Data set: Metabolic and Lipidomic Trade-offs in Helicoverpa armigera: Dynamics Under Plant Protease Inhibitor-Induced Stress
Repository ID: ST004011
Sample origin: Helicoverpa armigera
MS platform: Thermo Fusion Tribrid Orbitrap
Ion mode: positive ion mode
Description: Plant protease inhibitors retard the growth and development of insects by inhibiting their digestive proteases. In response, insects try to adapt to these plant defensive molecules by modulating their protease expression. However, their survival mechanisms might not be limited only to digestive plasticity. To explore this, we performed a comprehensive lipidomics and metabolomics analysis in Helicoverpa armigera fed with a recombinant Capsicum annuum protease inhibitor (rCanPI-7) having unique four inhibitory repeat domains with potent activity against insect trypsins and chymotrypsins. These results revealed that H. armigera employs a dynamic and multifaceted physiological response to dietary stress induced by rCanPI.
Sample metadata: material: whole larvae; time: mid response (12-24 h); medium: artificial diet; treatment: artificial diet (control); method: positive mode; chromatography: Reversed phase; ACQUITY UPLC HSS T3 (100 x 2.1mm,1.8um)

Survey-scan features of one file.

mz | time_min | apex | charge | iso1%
765.6181 | 13.70 | 9.5e4 | - | -
226.9514 | 13.70 | 4.8e4 | - | -
814.6921 | 13.73 | 8.8e5 | - | -
936.7144 | 13.73 | 7.3e5 | - | -
724.6455 | 13.73 | 1.5e5 | - | -
1055.7121 | 13.77 | 1.3e5 | - | -
1123.7005 | 13.77 | 9.8e4 | - | -
694.6717 | 13.77 | 8.2e4 | - | -
704.6928 | 13.77 | 7.0e4 | - | -
871.7389 | 13.80 | 9.7e5 | - | -
228.6936 | 13.80 | 4.2e5 | - | -
750.6608 | 13.80 | 3.6e5 | 1 | 72
858.7186 | 13.80 | 3.6e5 | - | -
988.7276 | 13.80 | 3.2e5 | - | -
987.7248 | 13.80 | 3.2e5 | - | -
228.9442 | 13.80 | 2.8e5 | - | -
222.1899 | 13.80 | 2.7e5 | - | -
202.0777 | 13.80 | 2.7e5 | - | -
977.6945 | 13.80 | 2.7e5 | 1 | 43
489.3144 | 13.80 | 2.5e5 | - | -
819.6585 | 13.80 | 2.4e5 | - | -
725.6486 | 13.80 | 2.0e5 | - | -
601.5199 | 13.80 | 1.9e5 | - | -
577.3671 | 13.80 | 1.8e5 | - | -
222.1933 | 13.80 | 1.7e5 | - | -
599.3801 | 13.80 | 1.6e5 | - | -
699.6324 | 13.80 | 1.6e5 | - | -
222.4439 | 13.80 | 1.4e5 | - | -
907.6216 | 13.80 | 1.3e5 | - | -
277.2161 | 13.80 | 9.8e4 | - | -
914.8354 | 13.82 | 9.6e5 | - | -
866.7242 | 13.82 | 9.0e5 | 1 | 65
940.7982 | 13.82 | 8.3e5 | - | -
909.6958 | 13.82 | 8.2e5 | 1 | 58
888.8180 | 13.82 | 5.9e5 | - | -
670.6349 | 13.82 | 3.7e5 | 1 | 26
868.6804 | 13.82 | 3.6e5 | 1 | 57
812.7007 | 13.82 | 3.6e5 | - | -
961.7081 | 13.82 | 3.2e5 | 1 | 84
1052.8609 | 13.82 | 3.1e5 | 1 | 55
617.5146 | 13.82 | 2.6e5 | - | -
228.6973 | 13.82 | 2.5e5 | - | -
1026.8451 | 13.82 | 2.3e5 | - | -
899.7617 | 13.82 | 2.2e5 | - | -
914.6978 | 13.82 | 2.1e5 | - | -
222.4406 | 13.82 | 1.7e5 | - | -
228.9478 | 13.82 | 1.5e5 | - | -
923.0403 | 13.82 | 1.4e5 | - | -
924.0566 | 13.82 | 1.2e5 | - | -
512.4159 | 13.82 | 1.0e5 | - | -
837.7160 | 13.82 | 7.4e4 | - | -
802.6921 | 13.86 | 1.2e6 | 1 | 59
840.7073 | 13.86 | 1.1e6 | 1 | 63
776.6761 | 13.86 | 5.2e5 | 1 | 55
815.6954 | 13.86 | 4.7e5 | - | -
197.0808 | 13.86 | 4.7e5 | - | -
840.6876 | 13.86 | 3.6e5 | - | -
696.6505 | 13.86 | 3.6e5 | - | -
802.6600 | 13.86 | 2.9e5 | - | -
956.8055 | 13.86 | 2.4e5 | 1 | 71
767.6748 | 13.86 | 2.4e5 | - | -
955.8104 | 13.86 | 2.1e5 | - | -
615.4987 | 13.86 | 2.1e5 | 1 | 60
792.6392 | 13.86 | 2.0e5 | - | -
575.5038 | 13.86 | 1.7e5 | - | -
638.6086 | 13.86 | 1.7e5 | - | -
956.8292 | 13.86 | 1.6e5 | - | -
203.1624 | 13.86 | 1.5e5 | - | -
824.7344 | 13.86 | 1.4e5 | - | -
203.1652 | 13.86 | 1.4e5 | - | -
645.4879 | 13.86 | 1.2e5 | - | -
511.8293 | 13.86 | 1.2e5 | - | -
984.7991 | 13.86 | 1.2e5 | - | -
932.8227 | 13.86 | 1.1e5 | - | -
591.4414 | 13.86 | 1.1e5 | - | -
945.7540 | 13.86 | 1.1e5 | - | -
203.4134 | 13.86 | 9.4e4 | - | -
279.1590 | 13.86 | 7.4e4 | - | -
850.7502 | 13.89 | 1.1e6 | 1 | 56
881.7215 | 13.89 | 7.0e5 | - | -
822.6351 | 13.89 | 1.2e5 | - | -
855.7059 | 13.89 | 1.1e5 | - | -
1187.7482 | 13.89 | 5.5e4 | - | -
882.7354 | 13.92 | 8.7e5 | 1 | 71
722.6663 | 13.92 | 5.3e5 | 1 | 43
897.6951 | 13.92 | 2.0e5 | 1 | 90
833.5856 | 13.92 | 1.7e5 | - | -
800.7130 | 13.92 | 1.4e5 | - | -
430.9139 | 13.92 | 1.2e5 | - | -
313.2736 | 13.92 | 1.1e5 | - | -
634.5408 | 13.92 | 1.0e5 | - | -
738.6611 | 13.95 | 1.2e6 | 1 | 38
928.7965 | 13.95 | 6.4e5 | 1 | 66
907.7371 | 13.95 | 5.0e5 | 1 | 74
769.6321 | 13.95 | 1.9e5 | - | -
354.4093 | 13.95 | 9.7e4 | - | -
828.7081 | 13.98 | 1.0e6 | 1 | 61
957.8253 | 13.98 | 2.4e5 | 1 | 70
964.8513 | 13.98 | 1.3e5 | - | -
678.6760 | 13.98 | 1.2e5 | - | -
316.2118 | 13.98 | 6.2e4 | - | -
789.6826 | 14.01 | 8.7e5 | - | -
812.7127 | 14.01 | 4.4e5 | 1 | 61
880.7384 | 14.01 | 4.4e5 | 1 | 34
916.7286 | 14.01 | 2.9e5 | - | -
890.7152 | 14.01 | 2.6e5 | 1 | 62
1054.8771 | 14.01 | 2.5e5 | 1 | 63
795.6480 | 14.01 | 2.2e5 | - | -
838.7289 | 14.01 | 2.1e5 | 1 | 50
786.6973 | 14.01 | 1.9e5 | 1 | 76
980.2788 | 14.01 | 1.8e5 | 1 | 91
920.3106 | 14.01 | 1.1e5 | - | -
885.6953 | 14.01 | 1.1e5 | - | -
712.6617 | 14.01 | 8.5e4 | - | -
869.7217 | 14.04 | 1.1e6 | 1 | 59
937.7267 | 14.04 | 8.4e5 | 1 | 51
911.7109 | 14.04 | 7.3e5 | 1 | 74
918.7546 | 14.04 | 6.2e5 | - | -
229.1973 | 14.04 | 3.3e5 | - | -
963.7220 | 14.04 | 3.2e5 | 1 | 63
989.7386 | 14.04 | 3.2e5 | 1 | 55
222.6937 | 14.04 | 3.0e5 | - | -
1028.8622 | 14.04 | 2.2e5 | 1 | 63
229.4480 | 14.04 | 1.8e5 | - | -
222.6972 | 14.04 | 1.7e5 | - | -
222.9446 | 14.04 | 1.5e5 | - | -
979.7097 | 14.04 | 1.4e5 | - | -
908.6234 | 14.04 | 1.3e5 | - | -
777.6044 | 14.04 | 1.3e5 | - | -
886.7002 | 14.04 | 1.3e5 | - | -
859.6807 | 14.04 | 1.2e5 | - | -
666.6763 | 14.04 | 1.1e5 | - | -
1125.7157 | 14.04 | 1.1e5 | - | -
229.4515 | 14.04 | 1.1e5 | - | -
710.6667 | 14.04 | 9.6e4 | - | -
222.9478 | 14.04 | 9.3e4 | - | -
847.6793 | 14.07 | 8.7e5 | 1 | 85
916.8509 | 14.07 | 7.1e5 | 1 | 60
845.7324 | 14.07 | 6.6e5 | 1 | 23
890.8334 | 14.07 | 6.2e5 | 1 | 68
899.7695 | 14.07 | 4.8e5 | 1 | 57
873.7538 | 14.07 | 4.3e5 | - | -
852.7673 | 14.07 | 4.3e5 | 1 | 62
726.6605 | 14.07 | 2.9e5 | 1 | 40
229.2010 | 14.07 | 1.9e5 | - | -
365.1052 | 14.07 | 9.4e4 | - | -
591.4987 | 14.07 | 8.6e4 | - | -
752.6767 | 14.09 | 8.1e5 | 1 | 49
577.5194 | 14.09 | 1.3e5 | - | -
969.8236 | 14.09 | 1.2e5 | - | -
429.0888 | 14.09 | 1.1e5 | - | -
223.9409 | 14.09 | 1.0e5 | - | -
537.5355 | 14.09 | 9.9e4 | - | -
428.3846 | 14.09 | 5.8e4 | - | -
967.6986 | 14.12 | 4.1e5 | 1 | 85
868.6881 | 14.12 | 1.7e5 | - | -
223.6904 | 14.12 | 1.3e5 | - | -
445.2883 | 14.12 | 1.3e5 | - | -
1035.6862 | 14.12 | 1.3e5 | - | -
223.9377 | 14.12 | 1.2e5 | - | -
881.7913 | 14.12 | 9.4e4 | - | -
672.5964 | 14.15 | 8.4e5 | 1 | 51
915.6853 | 14.15 | 3.4e5 | 1 | 48
947.7671 | 14.15 | 2.7e5 | 1 | 69
223.6870 | 14.15 | 2.0e5 | - | -
957.6674 | 14.15 | 1.5e5 | - | -
680.6918 | 14.15 | 1.5e5 | - | -
732.6106 | 14.15 | 8.2e4 | - | -
815.6974 | 14.15 | 8.2e4 | - | -
835.6795 | 14.18 | 9.8e5 | 1 | 51
809.6651 | 14.18 | 2.8e5 | - | -
724.6829 | 14.18 | 2.1e5 | - | -
655.5700 | 14.18 | 1.2e5 | - | -
1134.6966 | 14.18 | 9.0e4 | - | -
930.8128 | 14.21 | 1.1e6 | 1 | 74
666.6396 | 14.21 | 7.4e5 | 1 | 42
887.7107 | 14.21 | 7.1e5 | 1 | 63
909.7503 | 14.21 | 4.3e5 | 1 | 72
913.7252 | 14.21 | 3.4e5 | - | -
830.6645 | 14.21 | 2.3e5 | - | -
949.7874 | 14.21 | 2.3e5 | - | -
616.5668 | 14.21 | 2.2e5 | - | -
908.7728 | 14.21 | 1.6e5 | - | -
984.8587 | 14.21 | 1.3e5 | - | -
353.2320 | 14.21 | 6.5e4 | - | -
947.8485 | 14.24 | 3.3e5 | - | -
771.6478 | 14.24 | 2.0e5 | - | -
939.7366 | 14.24 | 2.0e5 | - | -
801.6859 | 14.24 | 1.8e5 | - | -
920.7704 | 14.27 | 8.8e5 | - | -
211.1835 | 14.27 | 4.7e5 | - | -
211.1862 | 14.30 | 3.1e5 | - | -
896.6739 | 14.33 | 9.9e5 | 1 | 44
203.0854 | 14.33 | 4.8e5 | - | -
936.8004 | 14.33 | 4.6e5 | - | -
445.1201 | 14.36 | 1.1e6 | - | -
896.8665 | 14.36 | 8.8e5 | - | -
1000.8180 | 14.36 | 5.1e5 | - | -
547.4721 | 14.36 | 3.5e5 | - | -
217.6874 | 14.36 | 2.9e5 | - | -
224.4451 | 14.39 | 8.2e5 | - | -
937.7989 | 14.39 | 6.6e5 | - | -
880.7934 | 14.39 | 5.4e5 | 1 | 85
896.8530 | 14.42 | 1.1e6 | - | -
917.7003 | 14.42 | 6.3e5 | 1 | 57
926.8108 | 14.42 | 5.3e5 | - | -
1034.8506 | 14.42 | 4.8e5 | - | -
754.6920 | 14.42 | 3.9e5 | - | -
224.3165 | 14.42 | 3.9e5 | - | -
888.8588 | 14.44 | 7.1e5 | - | -
932.8272 | 14.47 | 9.7e5 | 1 | 74
727.6383 | 14.50 | 1.1e6 | - | -
969.7136 | 14.50 | 8.0e5 | - | -
600.5072 | 14.59 | 1.2e6 | - | -
224.9454 | 14.59 | 1.1e6 | - | -
202.0776 | 14.59 | 1.1e6 | - | -
855.7432 | 14.59 | 1.1e6 | - | -
218.4417 | 14.59 | 1.0e6 | - | -
224.9490 | 14.59 | 8.9e5 | - | -
872.6924 | 14.62 | 1.2e6 | - | -
890.8477 | 14.62 | 9.2e5 | - | -
880.4681 | 14.62 | 8.3e5 | - | -
865.1735 | 14.62 | 8.3e5 | - | -
218.4450 | 14.62 | 7.5e5 | - | -
934.7858 | 14.62 | 7.4e5 | - | -
221.4075 | 14.62 | 3.7e5 | - | -
906.8323 | 14.64 | 7.6e5 | - | -
882.7623 | 14.67 | 7.5e5 | - | -
463.1468 | 14.70 | 3.1e5 | - | -
960.8023 | 14.73 | 8.7e5 | 1 | 78
927.8025 | 14.73 | 8.5e5 | - | -
782.7234 | 14.73 | 8.1e5 | 1 | 42
680.4808 | 14.73 | 3.0e5 | - | -
972.8597 | 14.76 | 8.2e5 | 1 | 77
825.7657 | 14.81 | 1.2e6 | - | -
936.8024 | 14.81 | 7.5e5 | - | -
221.9113 | 14.84 | 2.6e5 | - | -
225.1985 | 14.87 | 1.2e6 | - | -
218.6984 | 14.87 | 1.1e6 | - | -
867.1632 | 14.87 | 1.1e6 | - | -
218.9455 | 14.87 | 1.1e6 | - | -
202.0776 | 14.87 | 8.9e5 | - | -
882.5082 | 14.87 | 8.7e5 | - | -
225.2021 | 14.87 | 8.1e5 | - | -
892.8376 | 14.87 | 7.9e5 | - | -
225.4493 | 14.87 | 7.3e5 | - | -
218.9489 | 14.87 | 6.9e5 | - | -
225.4527 | 14.87 | 4.6e5 | - | -
853.7260 | 14.90 | 1.1e6 | - | -
962.8181 | 14.90 | 9.2e5 | 1 | 46
937.8053 | 14.90 | 6.6e5 | - | -
203.0855 | 14.90 | 3.7e5 | - | -
212.1914 | 14.90 | 3.2e5 | - | -
908.8756 | 14.93 | 5.4e5 | - | -
1012.8659 | 14.93 | 4.2e5 | - | -
948.8596 | 14.96 | 1.0e6 | 1 | 91
874.8650 | 14.96 | 9.2e5 | - | -
974.8761 | 14.98 | 8.6e5 | 1 | 93
1000.8911 | 15.01 | 1.0e6 | 1 | 83
854.7281 | 15.01 | 6.0e5 | - | -
940.8324 | 15.01 | 4.8e5 | - | -
603.5353 | 15.07 | 1.1e6 | 1 | 57
988.8913 | 15.07 | 3.8e5 | - | -
219.1988 | 15.10 | 9.9e5 | - | -
856.7473 | 15.10 | 8.1e5 | - | -
219.2022 | 15.10 | 6.6e5 | - | -
219.4494 | 15.10 | 6.0e5 | - | -
225.9533 | 15.10 | 3.9e5 | - | -
212.6954 | 15.10 | 2.0e5 | - | -
884.5501 | 15.13 | 6.9e5 | - | -
869.1540 | 15.13 | 6.7e5 | - | -
225.7025 | 15.13 | 6.5e5 | - | -
902.8853 | 15.15 | 5.6e5 | - | -
938.8177 | 15.15 | 5.3e5 | - | -
222.4182 | 15.15 | 1.3e5 | - | -
222.4154 | 15.15 | 1.3e5 | - | -
964.8341 | 15.18 | 4.0e5 | 1 | 66
225.7061 | 15.18 | 3.4e5 | - | -
212.9462 | 15.18 | 1.5e5 | - | -
850.7383 | 15.24 | 5.9e5 | - | -
884.8068 | 15.24 | 3.0e5 | 1 | 72
976.8903 | 15.27 | 6.5e5 | 1 | 81
933.7894 | 15.27 | 5.1e5 | - | -
895.7761 | 15.27 | 3.8e5 | - | -
1177.0107 | 15.27 | 2.5e5 | - | -
1014.8825 | 15.27 | 2.4e5 | - | -
845.6844 | 15.27 | 2.4e5 | - | -
1058.9693 | 15.27 | 2.4e5 | - | -
897.7766 | 15.30 | 3.8e5 | - | -
869.7585 | 15.30 | 2.9e5 | 1 | 84
949.7446 | 15.30 | 2.5e5 | - | -
857.7495 | 15.30 | 2.2e5 | - | -
975.7604 | 15.30 | 2.0e5 | 1 | 78
990.9058 | 15.32 | 2.4e5 | 1 | 66
878.7578 | 15.35 | 8.5e5 | - | -
968.8634 | 15.35 | 7.2e5 | 1 | 66
904.8788 | 15.35 | 7.1e5 | - | -
605.5508 | 15.38 | 3.3e5 | 1 | 52
226.2064 | 15.38 | 3.1e5 | - | -
1179.0283 | 15.38 | 3.0e5 | - | -
219.7024 | 15.38 | 2.7e5 | - | -
909.8473 | 15.38 | 2.0e5 | - | -
967.8539 | 15.38 | 2.0e5 | - | -
226.4572 | 15.38 | 1.9e5 | - | -
219.7058 | 15.38 | 1.8e5 | - | -
570.4575 | 15.38 | 1.2e5 | - | -
226.4606 | 15.38 | 1.1e5 | - | -
912.9598 | 15.41 | 1.2e5 | - | -
871.1416 | 15.41 | 1.1e5 | - | -
816.6488 | 15.41 | 8.2e4 | - | -
847.7594 | 15.44 | 1.4e5 | - | -
897.7311 | 15.44 | 1.1e5 | - | -
1015.8826 | 15.44 | 9.7e4 | - | -
904.8852 | 15.47 | 8.1e5 | - | -
1153.0106 | 15.47 | 4.4e5 | 1 | 89
977.7763 | 15.47 | 3.3e5 | 1 | 66
1180.0302 | 15.47 | 3.2e5 | - | -
844.6807 | 15.47 | 3.2e5 | - | -
951.7577 | 15.47 | 2.5e5 | 1 | 44
804.7798 | 15.47 | 2.2e5 | 1 | 45
1016.9228 | 15.47 | 1.9e5 | 1 | 79
226.2100 | 15.47 | 1.8e5 | - | -
1113.0160 | 15.47 | 1.4e5 | - | -
232.7106 | 15.47 | 1.1e5 | - | -
1061.9904 | 15.47 | 8.8e4 | - | -
232.9645 | 15.47 | 7.9e4 | - | -
341.3050 | 15.47 | 7.5e4 | - | -
886.8235 | 15.50 | 7.7e5 | 1 | 72
961.8205 | 15.50 | 7.5e5 | 1 | 76
1004.9210 | 15.50 | 7.0e5 | 1 | 68
978.9075 | 15.50 | 3.3e5 | 1 | 74
1087.0011 | 15.50 | 2.6e5 | 1 | 62
860.8063 | 15.50 | 1.9e5 | - | -
857.7573 | 15.50 | 1.8e5 | 1 | 77
1126.9951 | 15.50 | 1.8e5 | 1 | 70
1030.9392 | 15.50 | 1.7e5 | - | -
1003.7915 | 15.50 | 1.6e5 | - | -
465.1436 | 15.50 | 1.4e5 | - | -
482.4053 | 15.50 | 1.3e5 | - | -
912.8379 | 15.54 | 3.3e5 | 1 | 61
867.8215 | 15.56 | 7.8e5 | 1 | 34
658.5103 | 15.56 | 6.5e4 | - | -
936.8068 | 15.60 | 9.3e5 | - | -
923.8048 | 15.60 | 7.6e5 | 1 | 71
975.8353 | 15.60 | 3.5e5 | 1 | 76
949.8197 | 15.60 | 3.3e5 | 1 | 74
897.7902 | 15.60 | 3.2e5 | - | -
856.8129 | 15.60 | 1.3e5 | 1 | 53
922.7917 | 15.60 | 1.2e5 | - | -
438.3791 | 15.60 | 1.1e5 | - | -
526.4317 | 15.60 | 1.1e5 | - | -
1102.0185 | 15.60 | 1.0e5 | - | -
842.6643 | 15.60 | 9.5e4 | - | -
1127.0325 | 15.60 | 7.5e4 | - | -
953.7671 | 15.60 | 5.8e4 | - | -
784.4907 | 15.60 | 5.0e4 | - | -
888.8386 | 15.63 | 8.9e5 | 1 | 68
1155.0265 | 15.63 | 5.2e5 | 1 | 76
1181.0418 | 15.63 | 3.6e5 | 1 | 101
339.3450 | 15.63 | 1.5e5 | - | -
1018.9356 | 15.63 | 1.4e5 | - | -
925.7625 | 15.63 | 1.4e5 | 1 | 84
828.6851 | 15.63 | 8.4e4 | - | -
1102.9950 | 15.63 | 8.1e4 | - | -
1044.9276 | 15.63 | 7.2e4 | - | -
892.6775 | 15.63 | 5.9e4 | - | -
914.8539 | 15.66 | 5.5e5 | 1 | 78
862.8233 | 15.66 | 2.8e5 | 1 | 83
996.8965 | 15.66 | 2.5e5 | 1 | 100
1129.0106 | 15.66 | 2.4e5 | 1 | 81
818.6640 | 15.66 | 8.8e4 | - | -
1159.9822 | 15.66 | 7.3e4 | 1 | 78
614.4844 | 15.66 | 7.3e4 | - | -
394.3528 | 15.66 | 6.2e4 | - | -
1010.9121 | 15.69 | 1.1e6 | 1 | 94
906.8953 | 15.69 | 2.2e5 | - | -
883.8429 | 15.69 | 1.7e5 | - | -
1101.0151 | 15.69 | 1.2e5 | - | -
1031.8225 | 15.69 | 1.0e5 | - | -
1074.9996 | 15.69 | 9.2e4 | - | -
995.7787 | 15.69 | 7.3e4 | - | -
239.9690 | 15.69 | 6.5e4 | - | -
540.4474 | 15.69 | 6.3e4 | - | -
239.7220 | 15.69 | 5.3e4 | - | -
932.8199 | 15.72 | 2.2e5 | - | -
932.7936 | 15.72 | 1.6e5 | - | -
1089.0150 | 15.72 | 1.5e5 | 1 | 67
233.2143 | 15.72 | 1.5e5 | - | -
239.7183 | 15.72 | 8.9e4 | - | -
233.2181 | 15.72 | 8.8e4 | - | -
928.7824 | 15.72 | 8.5e4 | - | -
226.7093 | 15.72 | 8.1e4 | - | -
233.4651 | 15.72 | 7.7e4 | - | -
932.7780 | 15.72 | 7.5e4 | - | -
959.8088 | 15.72 | 6.9e4 | - | -
233.4686 | 15.72 | 5.0e4 | - | -
239.9726 | 15.72 | 4.8e4 | - | -
246.2222 | 15.72 | 4.3e4 | - | -
832.8123 | 15.75 | 2.1e5 | - | -
953.7956 | 15.75 | 1.9e5 | 1 | 58
